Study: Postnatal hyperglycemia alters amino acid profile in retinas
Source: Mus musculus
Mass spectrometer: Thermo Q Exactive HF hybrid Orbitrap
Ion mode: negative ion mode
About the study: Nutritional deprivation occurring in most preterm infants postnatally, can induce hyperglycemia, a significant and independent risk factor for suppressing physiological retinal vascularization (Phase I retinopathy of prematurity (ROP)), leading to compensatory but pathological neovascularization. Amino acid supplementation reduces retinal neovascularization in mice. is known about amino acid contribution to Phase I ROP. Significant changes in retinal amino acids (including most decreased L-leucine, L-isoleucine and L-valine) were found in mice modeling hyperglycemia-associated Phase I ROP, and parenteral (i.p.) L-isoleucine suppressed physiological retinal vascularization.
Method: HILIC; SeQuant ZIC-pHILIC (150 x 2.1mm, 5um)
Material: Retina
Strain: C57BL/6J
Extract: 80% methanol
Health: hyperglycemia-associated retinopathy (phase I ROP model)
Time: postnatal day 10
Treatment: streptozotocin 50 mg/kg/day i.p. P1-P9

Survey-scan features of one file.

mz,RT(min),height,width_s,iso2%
559.8140,24.34,6.7e4,39,-
100.9657,24.36,1.2e5,13,-
101.9796,24.36,4.7e4,70,-
144.9423,24.36,3.3e4,14,-
91.0049,24.36,2.2e4,25,-
101.0024,24.38,1.3e5,9,-
162.9959,24.38,7.5e4,10,-
771.7434,24.38,4.9e4,37,-
145.0053,24.38,4.3e4,14,-
754.0827,24.38,3.3e4,30,-
760.7515,24.38,1.8e4,14,-
185.0118,24.40,2.6e4,11,-
228.8675,24.40,2.3e4,10,-
184.9210,24.40,1.9e4,12,-
80.0233,24.40,1.9e4,11,-
134.9843,24.43,2.6e4,45,-
188.9845,24.45,4.0e4,11,-
222.8678,24.45,1.9e4,35,-
409.8857,24.45,1.8e4,29,-
930.6906,24.47,6.4e4,37,-
348.3869,24.47,4.3e4,41,-
873.3794,24.47,3.3e4,17,-
546.8501,24.47,2.3e4,28,-
451.8768,24.47,2.2e4,12,-
557.8411,24.47,2.0e4,21,-
167.9596,24.49,9.7e4,22,-
185.9702,24.49,6.8e4,28,-
200.9563,24.49,4.9e4,32,-
908.7051,24.49,3.0e4,23,-
860.0471,24.49,2.9e4,24,-
273.9246,24.49,2.4e4,20,-
652.7890,24.49,2.1e4,18,-
94.9627,24.49,1.9e4,38,-
100.9661,24.52,1.7e5,12,-
162.9217,24.52,9.5e4,14,-
168.9605,24.52,5.4e4,24,-
122.9420,24.52,4.8e4,14,-
188.8912,24.52,4.7e4,13,-
228.8687,24.52,4.7e4,10,-
166.9177,24.52,4.6e4,14,-
144.9429,24.52,4.5e4,13,-
184.9214,24.52,3.1e4,22,-
420.8768,24.52,2.6e4,45,-
473.8586,24.54,2.8e4,39,-
838.0564,24.54,2.7e4,20,-
897.7037,24.54,2.2e4,26,-
143.9902,24.54,2.2e4,24,-
440.8858,24.56,1.6e5,18,-
100.0004,24.56,1.2e5,26,-
738.7571,24.56,5.6e4,32,-
186.9711,24.56,5.0e4,26,-
368.3832,24.56,4.2e4,44,-
732.0917,24.56,3.5e4,12,-
266.9286,24.56,2.6e4,25,-
696.7725,24.56,2.4e4,19,-
524.8682,24.56,2.2e4,22,-
295.4047,24.56,2.1e4,34,-
222.8707,24.56,2.0e4,11,-
274.9253,24.56,1.8e4,18,-
484.8499,24.58,1.5e5,26,-
824.7260,24.58,1.4e5,38,-
378.8855,24.58,1.3e5,22,-
718.7612,24.58,1.1e5,32,-
202.9516,24.58,1.1e5,21,-
546.8247,24.58,9.3e4,39,-
665.7789,24.58,8.7e4,32,-
314.8995,24.58,5.8e4,39,-
632.7923,24.58,5.4e4,38,-
401.3690,24.58,4.5e4,41,-
791.7389,24.58,4.2e4,26,-
654.7882,24.58,3.6e4,32,-
134.9719,24.58,3.6e4,26,-
325.9032,24.58,3.0e4,35,-
515.8499,24.58,2.9e4,9,-
802.7366,24.58,2.9e4,13,-
402.8716,24.58,2.6e4,14,-
135.0300,24.58,2.6e4,20,-
84.9895,24.58,2.4e4,26,-
590.8148,24.58,2.1e4,39,-
178.9743,24.58,2.0e4,34,-
431.8674,24.60,6.0e4,39,-
683.4391,24.60,5.0e4,26,-
188.9856,24.60,4.7e4,18,-
579.8102,24.60,4.5e4,31,-
228.9945,24.60,4.2e4,17,-
789.4046,24.60,4.1e4,22,-
767.4132,24.60,3.3e4,21,-
160.9637,24.60,2.0e4,38,-
389.8766,24.62,8.0e4,39,-
685.7747,24.62,7.3e4,32,-
334.9214,24.62,5.0e4,21,-
228.8697,24.62,4.3e4,6,-
462.8680,24.62,4.3e4,26,-
188.8924,24.62,4.2e4,8,-
92.0242,24.62,4.0e4,63,-
144.9433,24.62,3.9e4,10,-
526.8280,24.62,3.8e4,37,-
844.7205,24.62,3.7e4,8,-
568.8322,24.62,2.7e4,30,-
895.3687,24.62,2.4e4,24,-
537.8316,24.62,2.2e4,17,-
100.9293,24.62,2.1e4,8,-
162.9968,24.64,9.6e4,22,-
401.8702,24.64,5.9e4,37,-
122.9912,24.64,4.4e4,19,-
145.0062,24.64,4.3e4,24,-
166.9956,24.64,3.9e4,24,-
185.0127,24.64,2.7e4,25,-
825.7281,24.64,2.0e4,12,-
190.9538,24.64,1.9e4,21,-
80.0235,24.64,1.8e4,22,-
101.0028,24.66,1.6e5,21,-
100.9655,24.66,1.3e5,9,-
453.8496,24.66,4.7e4,42,-
367.8943,24.66,3.3e4,34,-
877.7081,24.66,2.7e4,32,-
368.8835,24.66,2.0e4,46,-
162.9205,24.69,6.1e4,9,-
100.9663,24.71,1.2e5,11,-
92.0242,24.71,3.7e4,23,-
526.8409,24.71,2.8e4,41,-
91.0051,24.71,2.2e4,35,-
726.7473,24.73,1.9e4,12,-
621.8148,24.73,1.9e4,32,-
100.9659,24.75,1.1e5,8,-
101.0021,24.75,8.7e4,5,-
93.0176,24.77,4.9e4,5,-
106.0398,24.80,1.7e5,21,-
107.0350,24.80,3.8e4,8,-
109.0394,24.80,3.2e4,22,-
620.7836,24.80,2.6e4,11,-
567.8005,24.80,2.3e4,15,-
101.0230,24.80,2.3e4,14,-
673.7656,24.80,2.2e4,12,-
693.7618,24.80,2.0e4,9,-
355.8723,24.82,1.2e5,8,-
408.8543,24.82,1.0e5,8,-
375.8685,24.82,7.4e4,9,-
628.7704,24.82,4.3e4,10,-
840.6995,24.82,3.9e4,7,-
91.0368,24.82,2.1e4,29,-
94.9629,24.82,2.0e4,20,-
397.8639,24.82,2.0e4,7,-
734.7357,24.82,1.9e4,8,-
94.9964,24.82,1.9e4,8,-
93.0177,24.84,4.8e4,7,-
522.8056,24.84,4.2e4,10,-
456.8341,24.84,3.9e4,12,-
500.8242,24.84,2.8e4,10,-
562.7987,24.84,2.0e4,11,-
416.8413,24.86,1.4e5,10,-
310.8771,24.86,1.3e5,15,-
363.8593,24.86,4.7e4,8,-
372.8775,24.86,2.3e4,15,-
178.9329,24.89,1.7e5,17,-
350.8696,24.89,1.1e5,11,-
424.8284,24.89,4.1e4,6,-
383.8557,24.89,3.1e4,8,-
371.8462,24.89,2.6e4,7,-
538.7800,24.89,2.6e4,9,-
644.7447,24.89,2.0e4,8,-
432.8152,24.91,9.7e4,9,11
288.8951,24.91,4.7e4,17,-
101.0022,24.91,3.1e4,9,-
516.7981,24.91,2.7e4,7,-
266.9132,24.91,2.5e4,17,-
472.8079,24.91,2.4e4,7,-
135.0300,24.91,2.1e4,17,-
660.7185,24.91,1.9e4,6,-
366.8435,24.94,6.5e4,9,-
388.8517,24.94,2.5e4,9,-
532.7722,24.94,2.5e4,6,-
554.7539,24.94,2.3e4,7,-
440.8024,24.94,2.1e4,6,-
379.8331,24.94,1.9e4,7,-
200.9409,24.96,1.6e5,33,-
326.8510,24.96,1.0e5,10,-
448.7894,24.96,5.7e4,7,-
156.9508,24.96,5.2e4,28,-
382.8176,24.96,4.5e4,7,-
548.7459,24.96,2.0e4,7,-
262.8773,24.96,2.0e4,12,-
260.8792,24.98,1.7e5,12,-
342.8248,24.98,9.2e4,10,-
304.8691,24.98,5.4e4,12,-
244.9310,24.98,4.7e4,29,-
464.7633,24.98,3.7e4,9,-
404.8253,24.98,3.4e4,11,-
140.9384,25.01,3.6e4,27,-
398.7915,25.01,2.6e4,10,-
504.7818,25.01,2.0e4,10,-
344.8231,25.01,1.9e4,10,-
480.7372,25.03,2.7e4,8,-
92.0241,25.06,3.7e4,14,-
91.0049,25.06,2.2e4,39,-
221.8898,25.15,2.3e4,23,-
116.9365,25.17,7.7e4,7,-
116.9807,25.20,1.3e5,11,-
282.8871,25.20,1.0e5,44,-
161.9562,25.22,3.8e4,46,-
